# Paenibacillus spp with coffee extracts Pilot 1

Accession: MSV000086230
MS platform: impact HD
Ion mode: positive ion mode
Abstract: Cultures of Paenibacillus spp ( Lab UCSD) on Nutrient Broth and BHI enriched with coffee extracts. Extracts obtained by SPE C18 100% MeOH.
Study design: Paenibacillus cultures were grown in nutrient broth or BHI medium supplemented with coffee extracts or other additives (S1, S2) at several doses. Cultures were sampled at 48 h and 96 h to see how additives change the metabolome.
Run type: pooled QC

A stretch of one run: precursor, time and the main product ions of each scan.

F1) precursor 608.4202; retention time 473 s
Peak m/z | Rel. Int.
104.9584 | 12
162.0244 | 2
172.9543 | 7
175.0091 | 4
176.0419 | 4
186.9716 | 5
214.9486 | 4
228.9653 | 2
240.9492 | 3
254.9655 | 8
605.3727 | 2
605.4240 | 5
608.4211 | 100

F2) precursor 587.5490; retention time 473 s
Peak m/z | Rel. Int.
90.9402 | 3
104.9577 | 6
172.9550 | 3
175.0101 | 2
176.0433 | 2
186.9745 | 4
191.0085 | 2
214.9462 | 2
265.0894 | 2
474.3066 | 2
519.2570 | 35
520.2628 | 13
521.2728 | 2
529.4515 | 2
585.4448 | 5
585.5333 | 3
587.5471 | 100

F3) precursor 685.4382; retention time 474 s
Peak m/z | Rel. Int.
176.0390 | 1
186.9730 | 1
254.9631 | 1
519.2593 | 1
647.3632 | 1
685.4373 | 100

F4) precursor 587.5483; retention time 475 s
Peak m/z | Rel. Int.
90.9409 | 2
104.9581 | 7
158.9367 | 3
160.9925 | 2
162.0195 | 1
166.9826 | 2
172.9566 | 3
175.0112 | 2
176.0414 | 3
176.9881 | 1
186.9727 | 3
244.9317 | 2
254.9676 | 2
363.1676 | 2
418.2434 | 2
474.3096 | 2
514.4643 | 2
519.2587 | 34
520.2562 | 16
521.2665 | 3
585.4462 | 7
585.5053 | 2
585.5341 | 2
587.5474 | 100

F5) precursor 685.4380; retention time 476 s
Peak m/z | Rel. Int.
104.9597 | 1
172.9555 | 1
176.0419 | 1
186.9712 | 1
214.9506 | 1
519.2561 | 1
647.3611 | 1
683.4359 | 1
685.4378 | 100

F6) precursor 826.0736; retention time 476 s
Peak m/z | Rel. Int.
215.1259 | 2
435.2754 | 4
454.9576 | 2
467.3027 | 2
473.9721 | 3
493.3219 | 3
493.6534 | 3
493.9952 | 2
525.3541 | 2
532.3516 | 2
551.3701 | 2
571.0542 | 2
583.8954 | 2
612.4063 | 2
670.4524 | 3
686.4436 | 5
687.4388 | 2
757.5237 | 3
767.5345 | 3
767.7864 | 4
768.0342 | 6
768.2817 | 4
782.0354 | 7
782.2917 | 8
782.5435 | 8
782.7931 | 6
783.0378 | 2
793.3035 | 2
793.5475 | 3
807.8135 | 4
808.0656 | 3
808.3101 | 3
811.0690 | 2
811.3109 | 4
811.5544 | 3
826.0731 | 100

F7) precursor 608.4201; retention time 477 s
Peak m/z | Rel. Int.
90.9401 | 4
104.9592 | 16
148.8983 | 5
158.9357 | 6
172.9584 | 9
175.0112 | 6
176.0443 | 8
176.9941 | 4
186.9710 | 9
200.9297 | 5
228.9618 | 7
240.9481 | 11
254.9620 | 9
268.9838 | 7
323.1487 | 6
329.2296 | 4
605.4335 | 8
605.5417 | 4
608.4184 | 100

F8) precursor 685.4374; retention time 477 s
Peak m/z | Rel. Int.
172.9569 | 1
254.9661 | 1
519.2559 | 1
685.4371 | 100

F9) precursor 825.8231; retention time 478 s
Peak m/z | Rel. Int.
377.2316 | 2
435.2768 | 3
438.2823 | 2
467.3041 | 2
473.9715 | 3
474.3165 | 2
493.6543 | 3
496.3270 | 2
512.6699 | 2
551.7040 | 2
554.3740 | 3
583.3953 | 2
612.4167 | 2
641.4317 | 3
685.4327 | 2
686.4420 | 6
687.4433 | 3
699.9766 | 3
767.5316 | 3
767.7796 | 5
768.0297 | 7
768.2783 | 2
768.5359 | 3
782.0370 | 4
782.2912 | 7
782.5427 | 9
782.7944 | 5
783.0399 | 2
783.2905 | 3
807.5599 | 2
808.0546 | 2
811.0463 | 2
811.3112 | 5
811.5663 | 3
811.8149 | 3
825.8220 | 100

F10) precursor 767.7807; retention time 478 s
Peak m/z | Rel. Int.
102.0919 | 3
104.9583 | 2
115.0444 | 2
172.9543 | 3
214.9434 | 2
228.9654 | 2
240.9462 | 2
254.9648 | 3
313.1853 | 2
351.2107 | 2
380.2356 | 3
409.2612 | 4
415.9309 | 4
435.2788 | 3
438.7849 | 2
454.9615 | 3
473.9756 | 2
493.3217 | 3
493.6582 | 2
496.3216 | 2
512.6660 | 2
525.3432 | 3
554.3640 | 3
554.8696 | 2
641.9344 | 3
670.9692 | 2
685.4370 | 12
686.4349 | 2
687.4341 | 2
699.4769 | 3
750.7028 | 2
752.9152 | 2
753.5176 | 3
764.5159 | 3
765.4317 | 2
767.7795 | 100

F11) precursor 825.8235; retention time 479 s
Peak m/z | Rel. Int.
377.2358 | 2
415.9324 | 2
435.2814 | 2
438.2836 | 2
474.3113 | 3
493.3239 | 2
493.9903 | 3
525.3481 | 2
532.0178 | 2
570.7130 | 2
583.3901 | 2
670.4549 | 3
686.4431 | 7
699.4712 | 2
728.9996 | 2
758.0169 | 2
767.5312 | 4
767.7804 | 8
768.0353 | 4
768.2832 | 5
768.5397 | 2
782.0384 | 7
782.2877 | 7
782.5439 | 10
782.7982 | 5
783.0471 | 3
793.3054 | 2
807.7975 | 3
808.0626 | 3
811.5583 | 3
811.8118 | 3
812.0629 | 3
822.5672 | 2
823.5527 | 2
823.7557 | 2
825.8229 | 100

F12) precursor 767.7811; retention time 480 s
Peak m/z | Rel. Int.
102.0949 | 6
172.9516 | 3
186.0999 | 2
186.9771 | 2
228.9670 | 2
240.9504 | 2
254.9671 | 2
371.2319 | 2
377.2326 | 2
380.2384 | 5
409.2599 | 3
416.2722 | 2
435.2766 | 3
467.3053 | 4
473.9766 | 2
493.3250 | 5
496.8242 | 3
525.3529 | 4
532.0200 | 2
551.3656 | 2
554.3732 | 3
571.0530 | 2
583.3952 | 3
612.4127 | 5
641.4350 | 2
685.4431 | 13
686.4410 | 5
687.4493 | 2
699.4852 | 2
728.5172 | 3
737.5020 | 4
741.3015 | 2
750.5255 | 2
753.3125 | 2
764.6892 | 2
767.7806 | 100

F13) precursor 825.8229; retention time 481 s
Peak m/z | Rel. Int.
396.9250 | 2
409.2578 | 2
416.2670 | 2
435.2839 | 3
438.7826 | 2
454.9639 | 3
493.3201 | 2
493.6582 | 3
512.6725 | 3
525.3430 | 3
612.4182 | 2
641.4272 | 4
670.4564 | 4
686.4467 | 7
687.4421 | 2
699.4769 | 2
728.5060 | 2
767.5244 | 4
767.7777 | 6
768.0278 | 7
768.2828 | 3
768.5352 | 3
782.0334 | 4
782.2932 | 15
782.5398 | 10
782.7906 | 7
783.0444 | 3
793.0492 | 2
804.8106 | 2
807.8137 | 2
808.0657 | 2
811.3140 | 5
811.5639 | 3
811.8209 | 3
823.7614 | 2
825.8226 | 100

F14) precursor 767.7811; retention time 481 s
Peak m/z | Rel. Int.
102.0933 | 5
104.9578 | 2
157.0735 | 2
172.9554 | 2
175.1091 | 2
228.9660 | 3
254.9653 | 3
268.9829 | 2
377.2366 | 2
380.2356 | 2
409.7572 | 2
435.2750 | 4
438.2788 | 4
447.2952 | 2
454.9652 | 2
467.3051 | 2
473.9742 | 4
493.6530 | 2
496.3226 | 2
512.6735 | 2
519.2515 | 2
525.3488 | 3
525.8545 | 3
532.0224 | 3
554.3707 | 3
554.8793 | 2
612.4130 | 4
670.4492 | 2
685.4384 | 14
686.4472 | 7
699.4680 | 2
728.9947 | 2
750.5028 | 2
752.9150 | 2
765.4197 | 2
767.7812 | 100

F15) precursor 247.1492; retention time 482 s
Peak m/z | Rel. Int.
104.9574 | 5
107.0270 | 10
124.0562 | 100
125.0583 | 7
148.0600 | 20
165.0867 | 5

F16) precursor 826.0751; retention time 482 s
Peak m/z | Rel. Int.
380.2357 | 2
396.9212 | 2
409.2611 | 2
435.2800 | 2
438.2777 | 2
473.9737 | 3
493.6556 | 2
496.3211 | 3
512.6709 | 3
525.3492 | 2
554.3704 | 2
554.8765 | 2
583.3956 | 3
612.4119 | 3
641.4396 | 3
670.4587 | 2
686.4462 | 4
699.4781 | 2
728.5002 | 2
767.5362 | 2
767.7845 | 5
768.0320 | 6
768.2836 | 3
768.5332 | 2
782.0453 | 6
782.2884 | 8
782.5420 | 10
782.7905 | 8
783.0462 | 2
783.2993 | 3
797.0608 | 2
811.0587 | 2
811.3162 | 4
811.5643 | 3
811.8203 | 2
826.0748 | 100

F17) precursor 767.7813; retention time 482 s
Peak m/z | Rel. Int.
102.0934 | 3
186.9694 | 2
200.9307 | 2
240.9472 | 2
254.9682 | 2
313.1859 | 2
342.2057 | 1
371.2295 | 2
380.7417 | 1
409.2549 | 2
416.2655 | 2
435.2822 | 4
438.2821 | 2
455.2980 | 1
467.3055 | 3
493.3178 | 1
493.6615 | 2
496.3318 | 2
512.6749 | 2
525.3473 | 2
532.0118 | 2
532.3589 | 2
551.3677 | 2
554.8671 | 2
583.3931 | 2
590.0596 | 2
612.4185 | 2
641.4399 | 2
685.4355 | 12
686.4447 | 5
699.4751 | 2
729.0077 | 1
741.6924 | 2
753.1042 | 1
758.0282 | 2
767.7812 | 100

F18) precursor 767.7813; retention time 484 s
Peak m/z | Rel. Int.
102.0921 | 6
104.9590 | 3
172.9544 | 3
228.9667 | 2
240.9506 | 3
254.9698 | 2
313.1859 | 2
380.2378 | 3
389.2449 | 2
409.2542 | 2
409.7653 | 2
438.2820 | 3
438.7854 | 2
454.9708 | 2
467.7983 | 2
473.9741 | 3
496.3255 | 2
525.8555 | 2
551.3625 | 2
551.7014 | 2
583.8965 | 2
612.4118 | 4
641.4336 | 3
641.9346 | 2
670.4498 | 2
679.4626 | 2
685.4371 | 16
686.4402 | 6
687.4592 | 3
699.9790 | 2
737.5018 | 2
753.2689 | 2
753.5193 | 2
764.7248 | 3
766.1547 | 2
767.7799 | 100

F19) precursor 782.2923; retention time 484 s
Peak m/z | Rel. Int.
116.1156 | 3
214.9465 | 3
240.9501 | 4
254.9636 | 3
380.2341 | 3
454.9602 | 3
473.9784 | 3
496.8240 | 4
513.0071 | 3
525.3394 | 4
583.3922 | 6
612.4066 | 3
612.9201 | 3
641.4440 | 3
641.9344 | 3
670.4683 | 3
670.9655 | 3
699.4832 | 3
728.5056 | 3
757.5228 | 3
767.5298 | 33
767.7818 | 51
768.0317 | 49
768.2830 | 34
768.5359 | 11
768.7847 | 8
769.0388 | 3
778.5284 | 7
778.7856 | 23
779.0380 | 21
779.2847 | 12
779.5336 | 7
779.7286 | 8
779.7900 | 4
780.1281 | 6
782.2898 | 100

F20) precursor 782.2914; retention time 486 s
Peak m/z | Rel. Int.
116.1111 | 3
172.9527 | 3
240.9503 | 3
254.9646 | 4
371.2333 | 3
409.2543 | 3
415.9367 | 4
467.3009 | 3
473.9795 | 3
496.3267 | 3
512.0219 | 2
554.8642 | 4
612.4142 | 4
670.4529 | 3
699.9753 | 4
700.4855 | 3
750.1129 | 3
767.5321 | 25
767.7807 | 67
767.9253 | 3
768.0297 | 43
768.2815 | 34
768.5347 | 14
768.7818 | 4
770.9218 | 3
778.5322 | 10
778.7905 | 14
779.0365 | 19
779.1267 | 4
779.3119 | 10
779.5333 | 11
779.7267 | 3
779.7839 | 3
779.9261 | 6
780.3920 | 3
782.2905 | 100

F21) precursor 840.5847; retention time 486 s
Peak m/z | Rel. Int.
467.3036 | 4
474.3092 | 4
551.7032 | 7
687.4370 | 4
728.5149 | 4
767.5304 | 6
767.7797 | 7
768.0315 | 4
768.2814 | 6
782.0391 | 8
782.2886 | 6
782.5433 | 11
782.7966 | 8
793.2985 | 11
793.5425 | 6
796.5531 | 7
796.7993 | 9
797.0475 | 5
797.3029 | 4
804.3073 | 4
825.5742 | 52
825.8234 | 100
826.0731 | 87
826.3254 | 63
826.5773 | 33
826.8247 | 12
827.0736 | 8
827.3181 | 4
836.5777 | 8
836.8262 | 33
837.0788 | 34
837.3303 | 30
837.5786 | 15
837.8297 | 10
838.0964 | 4
840.5851 | 93

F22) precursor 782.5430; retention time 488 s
Peak m/z | Rel. Int.
172.9542 | 4
176.0397 | 3
186.9703 | 6
240.9428 | 4
254.9639 | 4
416.2660 | 3
438.2861 | 3
468.3110 | 3
473.9750 | 5
496.3234 | 3
525.3502 | 3
583.8905 | 3
590.0663 | 3
612.4157 | 5
641.4365 | 4
670.4658 | 3
699.9743 | 4
728.4879 | 3
758.5230 | 3
767.5280 | 38
767.7815 | 57
767.9301 | 3
768.0290 | 46
768.2816 | 29
768.5356 | 15
768.7762 | 5
769.0353 | 3
778.7818 | 9
779.0345 | 17
779.2885 | 8
779.3303 | 6
779.5277 | 11
779.7241 | 4
779.9238 | 5
780.1280 | 7
782.5427 | 100

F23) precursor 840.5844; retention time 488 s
Peak m/z | Rel. Int.
186.9715 | 5
438.2793 | 5
454.9612 | 5
551.6978 | 5
612.9135 | 4
641.4352 | 5
687.4465 | 9
699.4775 | 4
767.7742 | 7
768.0261 | 8
782.0433 | 7
782.2924 | 8
782.5414 | 10
782.7891 | 9
783.0453 | 6
783.2944 | 4
794.0439 | 4
796.8034 | 6
797.0555 | 6
797.3010 | 5
804.3027 | 6
825.5728 | 56
825.8238 | 92
826.0752 | 100
826.2215 | 4
826.3235 | 68
826.5767 | 41
826.8275 | 20
827.0731 | 5
836.5805 | 6
836.8326 | 27
837.0798 | 34
837.3353 | 25
837.5775 | 12
837.8295 | 8
840.5850 | 88

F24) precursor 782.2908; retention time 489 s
Peak m/z | Rel. Int.
172.9595 | 4
176.0423 | 3
240.9474 | 3
254.9626 | 5
342.2072 | 3
454.9589 | 5
474.3123 | 3
493.3214 | 3
496.3230 | 3
525.3497 | 4
551.3710 | 3
554.3637 | 4
612.4095 | 4
641.4307 | 3
670.4560 | 4
728.5009 | 5
758.0225 | 3
767.5297 | 39
767.7786 | 63
768.0273 | 54
768.2827 | 37
768.5320 | 16
768.7876 | 6
770.5190 | 3
778.5226 | 7
778.7880 | 21
779.0334 | 13
779.1242 | 3
779.2997 | 14
779.5421 | 12
779.7311 | 6
779.7831 | 5
779.9267 | 7
780.0471 | 3
780.1273 | 6
782.2902 | 100

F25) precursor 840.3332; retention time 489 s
Peak m/z | Rel. Int.
435.2832 | 5
493.3225 | 6
493.6580 | 4
493.9821 | 4
496.3258 | 4
670.4510 | 5
686.4396 | 10
687.4434 | 5
758.0192 | 5
767.7750 | 11
768.0245 | 8
768.2762 | 4
782.0280 | 6
782.2857 | 11
782.5425 | 11
782.7905 | 9
793.3094 | 7
793.8063 | 5
796.5496 | 5
796.7989 | 7
797.0504 | 8
797.5505 | 6
804.5557 | 4
825.5718 | 55
825.8235 | 100
826.0714 | 95
826.3201 | 61
826.5710 | 33
826.8235 | 13
836.5788 | 14
836.8314 | 41
837.0779 | 45
837.3316 | 24
837.5845 | 17
837.8328 | 12
840.3335 | 94

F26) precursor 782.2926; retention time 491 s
Peak m/z | Rel. Int.
156.9598 | 2
214.9469 | 2
254.9669 | 5
273.1691 | 3
380.2370 | 3
409.2653 | 2
435.2744 | 3
438.7786 | 2
467.3042 | 3
474.9796 | 3
493.6588 | 4
493.9931 | 2
496.3217 | 3
512.6699 | 3
525.3466 | 4
532.3521 | 3
611.4088 | 2
641.4442 | 3
767.5330 | 25
767.7816 | 48
768.0322 | 39
768.2817 | 26
768.5288 | 13
768.7868 | 3
778.5331 | 6
778.7883 | 15
779.0387 | 10
779.2914 | 7
779.5304 | 9
779.7789 | 5
779.9311 | 4
780.0525 | 2
780.3279 | 3
780.5161 | 2
780.6885 | 2
782.2908 | 100

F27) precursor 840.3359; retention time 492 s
Peak m/z | Rel. Int.
512.6715 | 5
583.3915 | 4
670.9632 | 5
685.4427 | 4
686.4390 | 22
687.4470 | 11
767.7857 | 7
768.0352 | 5
768.2830 | 8
782.0441 | 9
782.2912 | 11
782.5452 | 12
783.0505 | 4
793.3015 | 8
793.5590 | 6
796.5534 | 4
796.8087 | 12
797.0562 | 6
797.3050 | 7
797.5452 | 6
804.3096 | 5
825.5754 | 61
825.8259 | 83
825.9245 | 4
826.0762 | 97
826.3292 | 65
826.5786 | 26
826.8228 | 16
827.3342 | 5
836.5847 | 14
836.8354 | 28
837.0861 | 44
837.3344 | 24
837.5851 | 17
837.8389 | 11
840.3357 | 100

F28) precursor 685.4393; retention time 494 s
Peak m/z | Rel. Int.
685.4390 | 100

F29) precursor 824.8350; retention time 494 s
Peak m/z | Rel. Int.
158.1265 | 5
165.0878 | 4
409.2584 | 3
415.9342 | 5
435.2771 | 5
467.3042 | 4
473.9775 | 6
493.3225 | 7
512.6666 | 4
513.0051 | 4
583.3896 | 3
612.4109 | 4
641.4420 | 4
685.4385 | 100
686.4414 | 64
687.4473 | 15
688.4465 | 4
728.5002 | 5
767.5385 | 4
767.7786 | 7
768.0319 | 12
768.2863 | 7
782.0430 | 12
782.2922 | 20
782.5461 | 21
782.7955 | 10
783.0404 | 8
804.0583 | 3
804.3049 | 7
804.5561 | 6
807.5613 | 4
807.8145 | 5
811.3088 | 4
811.5660 | 5
822.0724 | 3
822.3292 | 5

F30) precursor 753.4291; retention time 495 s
Peak m/z | Rel. Int.
88.0758 | 12
519.2582 | 4
685.4387 | 100
686.4419 | 49
687.4419 | 13
688.4463 | 3

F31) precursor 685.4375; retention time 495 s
Peak m/z | Rel. Int.
685.4367 | 100

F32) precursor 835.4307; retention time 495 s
Peak m/z | Rel. Int.
173.0550 | 2
685.4376 | 100
686.4404 | 47
687.4425 | 13
797.0548 | 2

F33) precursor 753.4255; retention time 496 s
Peak m/z | Rel. Int.
88.0757 | 19
519.2555 | 3
685.4355 | 100
686.4398 | 49
687.4434 | 12
688.4476 | 2
703.4437 | 2

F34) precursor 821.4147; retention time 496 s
Peak m/z | Rel. Int.
158.1272 | 12
554.3694 | 2
685.4359 | 100
686.4395 | 49
687.4456 | 12
767.5246 | 3
767.7767 | 3
768.0288 | 4
768.2812 | 3
782.0402 | 3
782.2900 | 9
782.5381 | 7
782.7905 | 5
783.0364 | 3
818.8190 | 3
819.0679 | 6
819.3190 | 4

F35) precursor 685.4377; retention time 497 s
Peak m/z | Rel. Int.
685.4370 | 100

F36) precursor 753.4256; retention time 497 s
Peak m/z | Rel. Int.
88.0755 | 12
685.4386 | 100
686.4418 | 49
687.4446 | 14

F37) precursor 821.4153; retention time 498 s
Peak m/z | Rel. Int.
158.1267 | 9
612.4087 | 2
641.4326 | 2
670.4625 | 2
685.4374 | 100
686.4421 | 45
687.4444 | 12
688.4476 | 3
757.5164 | 2
767.7793 | 4
768.0303 | 3
768.2811 | 2
782.0448 | 4
782.2925 | 6
782.5422 | 6
782.7895 | 3
804.3011 | 2
818.8181 | 4
819.0645 | 6
819.3234 | 3

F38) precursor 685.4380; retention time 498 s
Peak m/z | Rel. Int.
685.4376 | 100

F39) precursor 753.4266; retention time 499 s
Peak m/z | Rel. Int.
88.0752 | 9
685.4371 | 100
686.4413 | 46
687.4426 | 12

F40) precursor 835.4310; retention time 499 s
Peak m/z | Rel. Int.
685.4365 | 100
686.4411 | 42
687.4427 | 10
